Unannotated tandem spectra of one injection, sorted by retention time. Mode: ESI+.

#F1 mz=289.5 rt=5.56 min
strong (>30%): 84.1 86.2 146.3
medium (5-30%): 116.2 144.2 212.3 271.4 272.4 289.4 289.5
weak (<5%): 156.2 183.3 184.3 211.4 289.4 289.5

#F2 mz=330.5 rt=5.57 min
strong (>30%): 330.5 330.5
medium (5-30%): 86.2 109.2 123.2 169.3 173.5 199.4 235.3 249.4 267.4 277.4 295.4 295.4 313.4 330.6

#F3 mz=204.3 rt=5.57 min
strong (>30%): 162.2 204.3
medium (5-30%): 190.2 204.3 204.4
weak (<5%): 137.2 204.3

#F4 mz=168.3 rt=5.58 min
strong (>30%): 86.1 126.2 168.3
medium (5-30%): 58.1 69.1 81.2 83.1 85.1 109.1 127.2 168.2 168.3
weak (<5%): 55.1 56.1 58.1 69.1 79.9 84.1 99.9 102.2 108.1 108.2 109.2 111.1 127.2 162.0 168.3

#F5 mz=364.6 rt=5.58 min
strong (>30%): 364.5 364.6 364.6
medium (5-30%): 70.1 141.2 190.3 206.4 305.5 333.4 333.5 346.5 346.5 346.5 347.5 347.5 364.5

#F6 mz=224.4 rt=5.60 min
strong (>30%): 168.3 224.4
medium (5-30%): 86.1 126.2
weak (<5%): 57.1 58.1 85.1 109.1

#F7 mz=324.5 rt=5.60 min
strong (>30%): 324.5
medium (5-30%): 292.4
weak (<5%): 250.4 274.4 293.4 306.4 307.4

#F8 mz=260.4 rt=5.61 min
strong (>30%): 99.1
medium (5-30%): 201.3 260.4 260.4 260.5
weak (<5%): 71.1 242.3 260.4

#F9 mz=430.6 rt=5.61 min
strong (>30%): 317.4 335.4 349.5 367.5 377.5 395.5 395.6 413.6 430.6
medium (5-30%): 303.4 331.4 363.5 377.5 381.5 395.5 430.6 430.7

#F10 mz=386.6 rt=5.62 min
strong (>30%): 103.1 117.2
medium (5-30%): 103.2 161.2 305.4 311.5 323.4 333.5 351.5 351.5 369.5 369.5 386.6 386.6
weak (<5%): 118.2 305.4 319.4 369.5

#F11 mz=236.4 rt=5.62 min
strong (>30%): 161.2 179.3 207.3
medium (5-30%): 123.2 133.2 134.2 137.2 147.2 151.2 179.2 180.3 189.3 193.3 193.3 194.3 221.3 221.3

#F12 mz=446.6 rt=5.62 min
strong (>30%): 333.4 351.5 365.5 379.5 383.5 393.5 393.5 397.5 411.5 411.6 429.6 446.6 446.7 446.7
medium (5-30%): 305.4 319.4 319.4 375.5 411.5 429.6

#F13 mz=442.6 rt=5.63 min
strong (>30%): 345.5 363.5 381.5 391.5 409.5 409.6 427.6
medium (5-30%): 97.1 331.4 331.4 349.5 373.5 377.5 377.5 381.5 391.5 395.5 410.6 427.5

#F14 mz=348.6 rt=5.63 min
strong (>30%): 348.6
medium (5-30%): 109.2 169.3 348.5
weak (<5%): 101.2 111.2 123.2 127.2 176.3 199.2 217.3 225.3 229.3 265.3 283.4 316.5 317.4 317.5 331.5 348.5 348.6

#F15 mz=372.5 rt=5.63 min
strong (>30%): 89.1 291.4 309.4 337.5 355.5 372.6
medium (5-30%): 133.2 142.2 231.3 259.4 273.4 277.4 319.4 337.4 337.5 372.6

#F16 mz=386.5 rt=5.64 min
strong (>30%): 103.1 117.2
medium (5-30%): 103.2 147.2 161.2 291.4 305.4 311.5 323.4 333.5 351.5 351.5 369.5 369.5 369.5 386.6 386.6
weak (<5%): 319.4

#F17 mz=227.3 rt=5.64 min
strong (>30%): 99.1 111.2 114.2 133.2 153.2 167.2 177.2
medium (5-30%): 55.1 79.1 85.1 91.1 105.2 107.2 121.2 123.2 127.2 135.2 139.2 149.2 149.2

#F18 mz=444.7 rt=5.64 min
strong (>30%): 345.5 349.5 363.5 391.5 409.5 409.6 427.6 444.6 444.7
medium (5-30%): 97.1 145.2 173.3 331.4 331.4 363.5 373.5 377.5 377.5 381.5 381.5 410.6

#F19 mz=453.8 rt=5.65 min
strong (>30%): 435.8 453.8
medium (5-30%): 114.2 209.4 226.4 228.4 322.6 436.8
weak (<5%): 96.2 113.2 208.4 210.4 227.4 321.6 323.6 339.6 340.6

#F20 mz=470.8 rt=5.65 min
strong (>30%): 435.8 453.8 454.8
medium (5-30%): 209.4 322.6 436.8
weak (<5%): 114.2 173.5 226.4 228.4 323.6 340.6 435.6 435.6

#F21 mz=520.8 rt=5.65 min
strong (>30%): 89.1 133.2 503.8
medium (5-30%): 87.1 90.2 134.2 177.3 221.4 504.8 520.8
weak (<5%): 131.2 175.3 178.3 265.4 283.5 309.5 415.7 459.7

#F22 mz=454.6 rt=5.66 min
strong (>30%): 436.8 454.8
medium (5-30%): 114.2 209.4 210.4 322.6 323.6
weak (<5%): 96.2 115.2 173.5 226.4 227.4 227.4 228.4 228.4 229.4 340.6 341.6 437.8 454.7

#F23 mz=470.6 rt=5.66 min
strong (>30%): 435.8 453.8
medium (5-30%): 209.4 322.6
weak (<5%): 114.2 173.5 226.4 228.4 340.6 417.6 435.6 435.6 453.6 454.8 470.7

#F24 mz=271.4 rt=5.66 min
strong (>30%): 98.2 211.4 271.4
medium (5-30%): 81.2 93.2 95.2 109.2 123.2 137.2 165.3 193.3 211.3 221.3 253.4 255.4 271.4 271.4
weak (<5%): 69.1 146.8

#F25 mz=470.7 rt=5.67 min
strong (>30%): 435.8 453.8
medium (5-30%): 209.4 322.6 435.6 454.8
weak (<5%): 114.2 173.5 228.4 340.6 371.5 389.5 399.5 407.5 417.5 417.6 435.6 436.8 453.6 453.6 470.7

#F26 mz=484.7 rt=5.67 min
strong (>30%): 403.5 421.6 431.6 431.6 435.8 449.6 449.6 450.6 453.8 467.6 484.7 484.7
medium (5-30%): 127.2 343.5 371.5 385.5 389.5 417.5 431.5 435.5 449.6 466.6 467.7 468.6 484.7

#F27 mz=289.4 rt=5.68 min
strong (>30%): 257.4 271.4 289.4
medium (5-30%): 84.1 86.2 98.2 116.2 146.3 169.3 197.3 211.4 242.3 257.4
weak (<5%): 173.5 289.4 289.5

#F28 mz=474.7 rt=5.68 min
strong (>30%): 173.5 361.5 375.5 393.5 393.5 403.5 407.5 411.5 411.6 421.5 421.6 439.6 439.6 457.6 474.7 474.7
medium (5-30%): 379.5 389.5 389.5 407.5 474.7

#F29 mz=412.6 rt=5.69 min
strong (>30%): 85.1 155.2 185.2 203.2 317.4 331.4 349.5 359.5 359.5 377.5 377.5 394.5 395.5 395.6 412.6 412.6
medium (5-30%): 69.1 113.1 221.3 285.4 329.3 335.4 347.3 377.5 395.4 396.5

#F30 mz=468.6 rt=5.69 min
strong (>30%): 387.5 415.6 433.5 433.6 451.6 451.6 468.7 468.7
medium (5-30%): 224.3 373.5 405.6 415.6 419.5 419.6 433.6 434.6 450.6 450.6 452.6 468.7

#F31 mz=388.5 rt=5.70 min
strong (>30%): 86.2 176.3 185.3 388.6
medium (5-30%): 72.2 116.2 144.2 213.4 293.4 307.4 325.5 335.4 353.5 353.5 371.5 388.6
weak (<5%): 353.4

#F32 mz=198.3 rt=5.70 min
strong (>30%): 124.2 138.2 166.3 198.3
medium (5-30%): 93.2 95.2 96.2 110.2 120.2 121.2 123.2 138.2 148.2 173.5 180.3 198.3
weak (<5%): 55.1 116.1 170.2

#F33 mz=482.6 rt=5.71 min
strong (>30%): 447.6 482.7
medium (5-30%): 241.4 269.4 383.5 401.5 401.6 419.6 419.6 429.5 429.6 447.6 448.6 464.6 464.7 465.6 465.6 466.6 482.7

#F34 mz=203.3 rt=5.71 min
strong (>30%): 121.2 203.3
medium (5-30%): 55.1 71.1 76.1 83.2 129.3 173.5 203.3 203.3 203.3 203.4
weak (<5%): 76.1 83.1 101.2 115.2 119.2 121.2 157.3

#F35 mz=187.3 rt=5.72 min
strong (>30%): 81.2 109.2 127.2 137.2 141.2
medium (5-30%): 67.1 79.1 85.1 88.1 93.2 95.1 99.2 155.2 169.3 173.5 187.3 187.3
weak (<5%): 123.2 169.2

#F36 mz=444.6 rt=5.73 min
strong (>30%): 345.5 349.5 363.5 391.5 409.5 409.6 427.6
medium (5-30%): 285.4 331.4 363.5 373.5 377.5 377.5 381.5 381.5 395.5 444.6 444.7 444.7

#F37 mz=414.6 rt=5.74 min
strong (>30%): 89.1 117.2
medium (5-30%): 133.2 161.2 177.3 335.4 353.5 363.5 363.5 381.5 381.5 399.5 399.6
weak (<5%): 85.1 103.1 185.2 203.2 321.4 335.5 349.4

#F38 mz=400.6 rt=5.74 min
strong (>30%): 319.4 333.4 337.5 347.5 347.5 351.5 365.5 365.5 383.5 400.6
medium (5-30%): 259.4 291.4 301.4 305.4 323.4 365.4 400.6

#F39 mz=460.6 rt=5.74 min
strong (>30%): 347.5 365.5 379.5 393.5 407.5 425.6 425.6 443.6 460.7 460.7
medium (5-30%): 173.5 361.5 375.5 397.5 407.5 407.6 411.5 426.6 443.7 460.6 460.7

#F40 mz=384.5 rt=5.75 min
strong (>30%): 87.1
medium (5-30%): 89.1 117.2 133.2 273.4 291.4 305.4 305.4 309.4 323.4 333.5 351.5 351.5 369.5 369.5 369.6
weak (<5%): 319.4

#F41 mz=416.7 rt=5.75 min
strong (>30%): 89.1 117.2
medium (5-30%): 133.2 161.2 177.3 381.5 381.5 399.6 416.6 416.7
weak (<5%): 87.1 103.1 118.2 335.4 353.5 363.5 399.6 400.6

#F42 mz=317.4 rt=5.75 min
strong (>30%): 140.2 172.2 200.2 257.3
medium (5-30%): 112.1 228.3 285.3 317.4 317.5
weak (<5%): 116.1 142.2 197.2 201.2 225.3 229.3 258.3 285.4 317.5

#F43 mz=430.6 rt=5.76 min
strong (>30%): 335.4 349.5 367.5 377.5 395.5 395.6 413.6 430.6
medium (5-30%): 289.4 303.4 317.4 353.5 363.5 377.5 381.5 430.6 430.7

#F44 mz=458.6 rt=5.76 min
strong (>30%): 377.5 395.5 405.5 405.6 423.5 423.6 441.6 441.6 458.7
medium (5-30%): 331.4 345.4 359.5 363.5 373.5 377.5 387.5 391.5 409.5 424.6 458.7 458.7

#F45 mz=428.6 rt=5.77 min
strong (>30%): 347.5 347.5 365.5 375.5 375.5 393.5 393.5 411.5 411.6
medium (5-30%): 101.2 169.2 315.4 329.5 333.5 361.4 379.5 428.6 428.7

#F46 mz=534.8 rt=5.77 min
strong (>30%): 89.1 103.1 133.2 173.5 499.7 517.7 517.8 534.7 534.8
medium (5-30%): 87.1 127.2 131.2 147.2 165.2 173.5 177.3 235.4 439.6 467.6 467.6 481.6 503.7 516.7 516.7 517.7 518.7 518.8 534.8

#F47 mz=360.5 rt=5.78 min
strong (>30%): 360.6
medium (5-30%): 163.2 219.3 247.3 262.4 265.4 279.4 283.4 293.4 297.4 307.4 325.5 343.5 360.5 360.5 360.6
weak (<5%): 129.1

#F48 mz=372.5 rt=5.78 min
strong (>30%): 197.3 215.4 261.3 261.4 275.4 279.4 293.4 293.4 311.4 321.4 321.5 339.4 339.5 357.5 357.5
medium (5-30%): 233.3

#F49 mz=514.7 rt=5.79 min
strong (>30%): 173.5 401.5 433.6 443.6 447.6 451.6 461.6 461.6 479.6 479.7 480.6 497.7 498.7 514.8
medium (5-30%): 373.5 415.6 419.5 419.5 443.6 462.6 479.6 480.7 497.7 514.7 514.7

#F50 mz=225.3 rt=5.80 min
strong (>30%): 165.3 207.3
medium (5-30%): 55.1 81.1 91.1 95.1 105.2 107.2 109.2 111.2 119.2 123.2 147.2 153.2 161.3 179.3 189.3 225.3 225.4
weak (<5%): 85.1 118.1 146.9

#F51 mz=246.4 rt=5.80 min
strong (>30%): 151.2 169.3 197.3
medium (5-30%): 79.1 105.2 107.2 123.2 137.2 179.2 215.3 246.4 246.4
weak (<5%): 55.1 109.2 115.2 133.2 229.3 246.4

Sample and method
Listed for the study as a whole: Synechococcus, environmental samples
Mass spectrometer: Orbitrap ID-X
Material: marine dissolved organic matter
Method: Orbitrap ID-X, positive mode, MS2
Extract: PPL solid-phase extraction
Data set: DOM Interlab-LCMS 2021 - lab13
MassIVE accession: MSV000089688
